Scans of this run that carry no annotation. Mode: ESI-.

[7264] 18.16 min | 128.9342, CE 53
│ Product m/z │ norm. int. │
│ 51.755 │ 43 │
│ 78.891 │ 55 │
│ 84.683 │ 58 │
│ 84.944 │ 100 │
│ 96.077 │ 63 │
│ 125.805 │ 54 │

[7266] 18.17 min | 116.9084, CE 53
│ Product m/z │ norm. int. │
│ 71.050 │ 40 │
│ 86.996 │ 36 │
│ 99.927 │ 100 │

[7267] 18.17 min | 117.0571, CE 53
│ Product m/z │ norm. int. │
│ 73.030 │ 99 │
│ 99.927 │ 100 │
│ 117.057 │ 69 │

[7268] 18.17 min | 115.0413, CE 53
│ Product m/z │ norm. int. │
│ 59.388 │ 78 │
│ 63.699 │ 80 │
│ 66.455 │ 88 │
│ 69.099 │ 89 │
│ 70.951 │ 96 │
│ 75.611 │ 100 │

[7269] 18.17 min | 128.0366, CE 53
│ Product m/z │ norm. int. │
│ 54.592 │ 30 │
│ 57.347 │ 31 │
│ 71.613 │ 40 │
│ 73.074 │ 35 │
│ 80.159 │ 34 │
│ 128.037 │ 100 │

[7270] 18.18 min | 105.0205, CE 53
│ Product m/z │ norm. int. │
│ 53.009 │ 84 │
│ 54.846 │ 90 │
│ 55.673 │ 86 │
│ 67.488 │ 100 │
│ 69.771 │ 87 │
│ 71.063 │ 97 │
│ 74.819 │ 100 │
│ 76.214 │ 100 │

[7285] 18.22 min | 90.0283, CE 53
│ Product m/z │ norm. int. │
│ 52.293 │ 3 │
│ 58.478 │ 4 │
│ 67.332 │ 4 │
│ 90.029 │ 100 │

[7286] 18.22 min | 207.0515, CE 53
│ Product m/z │ norm. int. │
│ 57.724 │ 76 │
│ 74.297 │ 81 │
│ 78.679 │ 83 │
│ 82.533 │ 98 │
│ 82.831 │ 88 │
│ 91.882 │ 96 │
│ 101.218 │ 82 │
│ 103.601 │ 83 │
│ 105.902 │ 85 │
│ 112.525 │ 89 │
│ 114.742 │ 86 │
│ 137.447 │ 100 │

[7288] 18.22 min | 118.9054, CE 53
│ Product m/z │ norm. int. │
│ 55.982 │ 84 │
│ 67.077 │ 87 │
│ 74.943 │ 91 │
│ 79.928 │ 83 │
│ 100.993 │ 100 │

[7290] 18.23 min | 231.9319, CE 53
│ Product m/z │ norm. int. │
│ 52.864 │ 75 │
│ 62.113 │ 79 │
│ 73.557 │ 87 │
│ 74.867 │ 80 │
│ 85.097 │ 80 │
│ 85.658 │ 85 │
│ 92.518 │ 88 │
│ 128.406 │ 90 │
│ 156.963 │ 100 │

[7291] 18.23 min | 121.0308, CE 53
│ Product m/z │ norm. int. │
│ 57.754 │ 18 │
│ 89.086 │ 19 │
│ 94.902 │ 22 │
│ 121.031 │ 100 │

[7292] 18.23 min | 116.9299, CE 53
│ Product m/z │ norm. int. │
│ 53.976 │ 45 │
│ 71.050 │ 72 │
│ 73.030 │ 52 │
│ 99.927 │ 100 │

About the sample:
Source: Rattus norvegicus
Acquired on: Thermo Q Exactive Orbitrap
Study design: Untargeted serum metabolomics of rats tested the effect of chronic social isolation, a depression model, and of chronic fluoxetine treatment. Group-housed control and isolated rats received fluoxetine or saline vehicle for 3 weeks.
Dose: 15 mg/kg/day
Material: serum
Time: 3 weeks treatment
Treatment: fluoxetine
Health: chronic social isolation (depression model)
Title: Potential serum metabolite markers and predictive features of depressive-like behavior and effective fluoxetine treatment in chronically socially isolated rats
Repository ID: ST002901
